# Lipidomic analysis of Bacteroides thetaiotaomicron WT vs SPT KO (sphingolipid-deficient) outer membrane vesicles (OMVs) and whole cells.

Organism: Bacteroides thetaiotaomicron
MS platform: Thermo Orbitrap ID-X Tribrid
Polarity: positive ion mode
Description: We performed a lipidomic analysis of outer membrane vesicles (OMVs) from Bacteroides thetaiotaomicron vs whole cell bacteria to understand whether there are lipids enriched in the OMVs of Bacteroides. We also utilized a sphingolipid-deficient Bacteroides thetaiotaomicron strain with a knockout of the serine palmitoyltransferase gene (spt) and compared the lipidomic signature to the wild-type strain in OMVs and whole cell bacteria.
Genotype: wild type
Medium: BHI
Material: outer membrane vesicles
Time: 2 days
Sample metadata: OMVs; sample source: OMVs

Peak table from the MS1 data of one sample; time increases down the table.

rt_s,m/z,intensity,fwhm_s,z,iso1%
232,696.445,2.0e5,2,1,39
232,425.149,1.6e5,2,-,-
232,325.212,1.5e5,2,-,-
232,425.270,1.5e5,2,2,56
232,1008.610,1.4e5,2,1,40
232,429.227,1.3e5,3,-,-
232,437.175,1.2e5,4,-,-
232,795.361,1.1e5,1,-,-
232,404.220,1.1e5,2,-,-
232,1052.636,1.0e5,3,-,-
232,332.280,1.0e5,2,-,-
232,818.424,9.2e4,2,-,-
232,438.769,7.2e4,1,-,-
232,708.380,6.0e4,2,-,-
232,469.241,5.9e4,3,-,-
232,403.257,5.7e4,2,-,-
233,350.305,2.2e5,3,1,26
233,601.375,1.8e5,2,2,64
233,623.388,1.5e5,2,2,79
233,645.401,8.3e4,2,2,108
233,490.337,6.7e4,2,-,-
233,1096.663,5.1e4,4,-,-
233,508.384,2.3e5,2,1,29
233,593.286,1.4e5,2,1,39
233,361.154,1.0e5,2,-,-
233,869.072,8.6e4,3,1,31
233,534.364,8.5e4,2,-,-
233,415.189,8.4e4,3,-,-
233,258.279,7.5e4,2,-,-
233,499.164,7.5e4,4,-,-
233,526.359,7.4e4,3,-,-
233,323.306,5.3e4,2,-,-
233,886.746,3.2e5,2,1,20
233,447.915,2.8e5,2,-,-
233,880.754,2.5e5,2,1,19
233,449.912,2.1e5,3,-,-
233,445.918,1.6e5,2,-,-
233,437.883,1.3e5,2,-,-
233,438.876,1.3e5,2,-,-
233,270.206,1.2e5,5,-,-
233,324.913,1.2e5,2,-,-
233,451.909,1.1e5,2,-,-
233,578.390,9.7e4,2,-,-
233,395.363,8.6e4,2,-,-
233,867.075,7.5e4,2,-,-
233,622.416,7.2e4,2,-,-
233,208.953,6.9e4,2,-,-
233,890.740,6.4e4,2,-,-
233,660.489,6.1e4,4,-,-
233,878.757,5.8e4,2,-,-
233,466.847,5.8e4,2,-,-
233,521.146,5.6e4,2,-,-
233,299.200,5.4e4,2,-,-
234,464.358,4.0e5,2,1,24
234,468.844,1.3e5,2,-,-
234,342.300,1.2e5,2,-,-
234,374.363,1.2e5,3,1,24
234,470.841,1.1e5,3,-,-
234,511.340,8.3e4,2,-,-
234,866.438,5.8e4,2,-,-
234,528.856,5.6e4,2,-,-
234,376.306,3.2e5,2,1,24
234,241.216,7.1e4,3,-,-
234,234.162,6.0e4,2,-,-
234,674.793,5.3e4,2,2,50
235,365.290,3.4e5,2,1,16
235,257.175,1.6e5,4,1,13
235,534.291,1.4e5,2,-,-
235,539.246,1.4e5,2,1,31
235,338.267,1.2e5,4,-,-
235,688.484,8.8e4,4,1,44
235,279.157,5.8e4,4,-,-
235,303.195,5.0e4,2,-,-
235,378.322,2.7e5,2,1,19
235,238.217,5.7e4,2,-,-
235,300.326,5.5e4,2,-,-
235,268.263,2.9e5,2,1,16
235,636.305,1.7e5,2,2,52
235,296.222,1.7e5,2,-,-
235,732.511,1.5e5,3,1,38
235,239.164,6.9e4,4,-,-
235,287.201,5.0e4,3,-,-
236,600.432,8.2e4,4,1,41
236,324.251,6.6e4,2,-,-
236,321.110,6.4e4,2,-,-
236,938.459,5.8e4,2,-,-
236,391.165,2.2e5,2,1,20
236,465.286,1.3e5,2,1,39
236,313.120,1.3e5,2,-,-
236,443.183,9.6e4,2,-,-
236,414.228,7.1e4,2,-,-
236,600.294,6.0e4,2,2,78
236,386.209,5.9e4,2,-,-
236,496.348,5.7e4,2,-,-
236,465.165,5.6e4,2,-,-
237,510.307,2.7e5,2,1,31
237,336.251,1.0e5,3,-,-
237,289.177,8.5e4,2,-,-
237,227.248,7.2e4,2,-,-
237,531.237,6.7e4,2,-,-
237,256.906,5.9e4,17,-,-
237,265.216,5.6e4,2,-,-
237,271.227,5.4e4,3,-,-
237,308.220,5.0e4,2,-,-
237,423.258,9.4e4,2,-,-
237,497.236,7.9e4,2,1,25
237,251.248,6.4e4,2,-,-
237,415.189,6.2e4,2,-,-
237,331.188,3.9e5,2,1,22
237,277.180,3.4e5,2,1,19
237,291.195,2.3e5,2,1,16
237,679.323,1.4e5,2,2,69
237,326.305,8.3e4,4,-,-
237,369.261,7.0e4,2,-,-
237,594.161,6.6e4,2,-,-
238,344.256,2.8e5,2,1,22
238,322.274,2.4e5,2,1,21
238,367.246,1.4e5,3,-,-
238,492.281,1.1e5,3,-,-
238,395.241,9.6e4,5,-,-
238,305.220,8.8e4,5,-,-
238,341.094,8.3e4,2,-,-
238,297.204,6.3e4,2,-,-
238,344.316,6.1e4,2,-,-
239,413.288,3.9e5,2,1,16
239,314.305,2.8e5,4,1,26
239,400.879,1.9e5,10,-,-
239,414.895,1.7e5,12,-,-
239,293.209,1.3e5,4,1,20
239,482.882,1.3e5,54,-,-
239,406.896,1.1e5,14,-,-
239,420.912,9.6e4,11,-,-
239,474.884,8.5e4,26,-,-
239,454.852,7.0e4,12,-,-
239,434.298,6.5e4,2,-,-
239,248.966,5.5e4,13,-,-
239,392.881,5.5e4,7,-,-
239,484.856,5.2e4,15,-,-
239,256.300,3.0e5,2,1,23
239,407.183,2.6e5,2,1,33
239,259.165,1.4e5,2,-,-
239,284.295,1.1e5,2,-,-
239,643.312,1.1e5,2,-,-
239,335.125,1.0e5,2,-,-
239,488.228,8.4e4,2,-,-
239,760.505,7.3e4,2,-,-
239,804.532,6.9e4,2,-,-
239,433.178,5.7e4,2,-,-
239,297.083,2.0e5,2,-,-
239,405.159,1.4e5,2,-,-
239,257.033,1.0e5,2,-,-
239,281.051,1.0e5,2,-,-
239,241.038,7.7e4,2,-,-
239,243.017,7.2e4,2,-,-
239,255.054,6.9e4,2,-,-
239,271.048,6.4e4,2,-,-
239,224.063,6.2e4,2,-,-
239,297.242,5.7e4,5,-,-
239,328.186,5.0e4,5,-,-
239,225.061,5.0e4,2,-,-
240,223.064,3.8e5,2,-,-
240,339.373,2.4e5,2,1,25
240,297.046,1.5e5,2,-,-
240,722.341,1.1e5,3,2,70
240,299.062,7.5e4,2,-,-
240,503.055,6.3e4,2,-,-
240,318.240,6.1e4,3,-,-
240,467.094,5.4e4,3,-,-
240,311.126,3.9e5,2,1,11
240,373.097,2.7e5,2,-,-
240,355.368,2.6e5,2,1,20
240,337.136,2.6e5,2,1,17
240,387.113,1.7e5,2,-,-
240,441.084,1.5e5,2,-,-
240,593.247,1.5e5,2,-,-
240,455.100,1.2e5,2,-,-
240,517.071,1.1e5,2,-,-
240,364.147,1.1e5,2,-,-
240,588.291,1.1e5,2,-,-
240,310.235,8.5e4,2,-,-
240,435.067,7.8e4,2,-,-
240,404.337,6.7e4,2,-,-
240,545.043,6.6e4,2,-,-
240,523.087,6.1e4,2,-,-
240,531.086,6.0e4,2,-,-
240,559.059,5.9e4,2,-,-
240,509.072,5.8e4,2,-,-
240,746.526,5.8e4,4,1,53
240,288.253,5.4e4,2,-,-
240,553.041,5.4e4,2,-,-
241,522.238,3.5e5,2,1,23
241,527.194,2.6e5,2,1,27
241,306.204,2.1e5,5,1,19
241,542.207,2.1e5,2,1,27
241,563.265,2.0e5,2,1,31
241,547.162,1.4e5,2,1,31
241,393.087,1.4e5,2,-,-
241,451.165,1.1e5,2,-,-
241,376.306,1.1e5,4,1,20
241,223.097,9.4e4,2,-,-
241,466.176,8.2e4,2,-,-
241,334.310,3.2e5,2,1,25
241,801.371,2.5e5,2,2,77
241,579.293,1.4e5,2,1,32
241,253.180,8.7e4,5,-,-
241,242.284,7.9e4,2,-,-
241,339.251,7.2e4,2,-,-
241,790.552,5.5e4,3,-,-
241,390.157,5.1e4,7,-,-
241,441.282,3.8e5,5,1,25
241,205.086,1.4e5,2,-,-
241,271.190,1.4e5,6,-,-
241,317.115,5.4e4,3,-,-
241,564.283,5.2e4,2,-,-
242,419.183,4.2e5,2,1,23
242,397.201,2.8e5,2,1,28
242,356.259,1.1e5,2,-,-
242,238.253,9.0e4,2,-,-
242,431.421,8.5e4,2,-,-
242,658.474,5.8e4,3,1,43
242,334.277,1.0e5,2,-,-
242,294.240,8.9e4,2,-,-
242,765.360,8.3e4,3,2,95
242,272.258,5.7e4,2,-,-
243,440.358,3.8e5,3,1,19
243,315.196,3.4e5,2,1,19
243,371.222,2.4e5,2,1,22
243,305.232,1.8e5,3,1,22
243,327.214,1.5e5,3,1,18
243,244.227,1.0e5,2,-,-
243,322.259,9.7e4,3,-,-
243,284.295,8.3e4,2,-,-
243,277.237,8.2e4,2,-,-
243,457.291,6.8e4,2,-,-
243,423.332,6.4e4,3,-,-
243,393.204,6.0e4,2,-,-
243,380.277,5.2e4,4,-,-
243,366.285,3.0e5,3,1,19
243,507.297,1.9e5,2,1,32
243,321.263,1.8e5,2,1,13
243,251.201,1.6e5,2,-,-
243,349.258,1.2e5,4,1,23
243,338.290,7.9e4,2,-,-
243,266.211,6.2e4,6,-,-
243,529.278,6.1e4,2,-,-
243,382.317,6.0e4,2,-,-
243,308.256,5.5e4,4,-,-
243,552.411,5.0e4,2,-,-
243,844.389,1.5e5,2,2,94
243,269.247,1.4e5,2,1,23
243,424.304,9.1e4,4,-,-
243,514.395,7.1e4,2,-,-
243,558.421,6.7e4,3,1,34
243,343.173,6.7e4,10,-,-
243,426.343,5.9e4,2,-,-
243,457.258,5.8e4,2,-,-
244,423.236,1.4e5,2,-,-
244,301.216,1.3e5,2,1,18
244,418.280,9.9e4,2,-,-
244,470.369,6.2e4,3,-,-
244,408.309,5.9e4,4,-,-
244,454.219,5.9e4,2,-,-
244,401.167,2.1e5,2,1,19
244,405.102,1.5e5,2,1,25
244,473.089,1.1e5,2,1,23
244,437.128,1.1e5,2,-,-
244,419.118,1.0e5,2,1,17
244,332.331,9.5e4,2,-,-
244,549.076,9.5e4,2,-,-
244,321.149,9.3e4,2,-,-
244,429.162,7.8e4,2,-,-
244,374.327,7.3e4,2,-,-
244,309.242,7.0e4,3,-,-
244,387.152,6.8e4,2,-,-
244,563.091,6.4e4,2,-,-
244,499.099,6.4e4,2,-,-
244,577.048,6.0e4,2,-,-
244,535.060,5.2e4,2,-,-
244,585.047,5.2e4,2,-,-
245,340.282,3.8e5,2,1,19
245,343.132,2.7e5,2,1,16
245,732.547,2.6e5,4,1,42
245,298.347,2.5e5,2,1,20
245,607.302,1.3e5,2,2,52
245,487.105,1.1e5,2,1,23
245,241.264,7.1e4,2,-,-
245,369.141,6.4e4,2,1,24
245,282.279,5.7e4,2,-,-
245,513.114,5.4e4,2,-,-
245,315.157,1.8e5,3,1,20
245,372.347,1.2e5,4,1,26
245,293.175,9.3e4,2,-,-
245,310.201,9.0e4,2,-,-
245,399.109,5.8e4,5,-,-
245,352.321,4.1e5,4,1,23
245,285.242,2.4e5,2,1,16
245,228.196,1.9e5,3,1,12
245,320.256,1.8e5,3,-,-
245,293.209,9.1e4,2,-,-
245,280.263,9.0e4,2,-,-
245,271.227,6.1e4,2,-,-
245,393.262,5.9e4,4,-,-
246,267.172,4.1e5,2,1,11
246,413.230,1.1e5,2,-,-
246,336.290,1.0e5,2,-,-
246,358.272,1.0e5,2,-,-
246,297.204,6.0e4,2,-,-
246,324.251,3.7e5,2,1,15
246,302.269,2.9e5,3,1,16
246,887.408,8.2e4,3,2,91
247,339.251,1.6e5,2,-,-
247,313.274,1.2e5,2,1,13
247,424.327,7.5e4,2,-,-
247,281.247,6.6e4,2,-,-
247,409.131,6.1e4,2,-,-
247,383.204,3.2e5,2,1,19
247,273.185,2.4e5,2,1,21
247,361.222,2.1e5,2,1,23
247,273.298,1.5e5,3,-,-
247,611.533,6.4e4,1,-,-
247,259.154,6.0e4,2,-,-
247,360.347,3.2e5,2,1,23
247,329.317,1.1e5,2,1,18
247,226.253,7.9e4,2,-,-
247,648.505,5.3e4,2,-,-
247,584.203,5.0e4,4,-,-
248,372.242,3.7e5,3,1,21
248,386.258,2.6e5,2,1,21
248,440.230,2.1e5,2,1,23
248,650.320,1.7e5,2,2,64
248,454.245,1.0e5,2,-,-
248,702.494,1.0e5,3,1,42
248,896.696,9.4e4,4,1,52
248,394.224,8.0e4,2,-,-
248,516.216,7.7e4,3,-,-
248,508.217,7.2e4,2,-,-
248,502.200,6.3e4,2,-,-
248,522.233,6.3e4,2,-,-
248,677.497,6.2e4,3,1,50
248,610.435,5.8e4,2,1,30
248,409.316,5.2e4,2,-,-
248,631.492,5.1e4,3,-,-
248,366.285,8.3e4,2,-,-
248,475.093,6.7e4,7,-,-
249,335.279,2.5e5,4,1,20
249,291.253,1.5e5,4,1,21
249,352.306,1.5e5,3,1,24
249,595.539,1.1e5,4,1,38
249,410.311,8.2e4,2,-,-
249,396.332,6.8e4,4,-,-
249,406.293,5.6e4,4,-,-
249,267.195,3.2e5,7,1,18
249,371.241,2.6e5,2,-,-
249,249.185,1.7e5,6,-,-
249,391.141,1.4e5,6,-,-
249,413.123,8.2e4,6,-,-
249,386.209,7.9e4,2,-,-
249,383.174,7.4e4,7,-,-
249,454.338,6.7e4,2,-,-
249,481.110,5.2e4,8,-,-
249,307.188,2.4e5,7,1,16
249,329.170,1.2e5,6,1,21
249,355.179,1.0e5,5,1,19
249,405.156,8.5e4,7,-,-
249,489.109,7.6e4,5,-,-
249,498.364,6.9e4,2,-,-
249,313.120,5.9e4,2,-,-
249,330.300,5.8e4,3,-,-
250,469.277,1.4e5,6,-,-
250,414.285,1.1e5,2,1,36
250,517.081,7.0e4,7,-,-
250,316.285,6.7e4,4,-,-
250,370.332,2.5e5,3,1,27
250,324.251,1.0e5,2,-,-
250,367.246,8.2e4,3,1,16
250,419.316,5.6e4,32,-,-
250,502.338,2.3e5,2,1,28
250,546.364,2.1e5,2,1,34
250,327.253,1.0e5,2,1,27
250,295.227,8.4e4,3,-,-
250,343.188,7.3e4,3,-,-
250,635.419,7.0e4,2,-,-
250,326.246,6.4e4,5,-,-
250,432.895,5.6e4,2,-,-
250,443.277,5.1e4,2,-,-
251,590.390,1.8e5,2,1,23
251,273.206,1.5e5,3,-,-
251,693.339,1.5e5,2,2,82
251,498.400,1.4e5,3,1,31
251,814.520,1.3e5,2,-,-
251,634.416,9.4e4,2,-,-
251,453.369,9.2e4,2,1,39
251,670.538,9.1e4,2,-,-
251,678.443,7.4e4,2,1,50
251,295.188,6.3e4,2,-,-
251,246.944,6.2e4,10,-,-
251,297.204,5.8e4,3,-,-
251,536.854,5.4e4,7,-,-
251,437.207,5.0e4,2,-,-
251,369.125,2.0e5,2,1,22
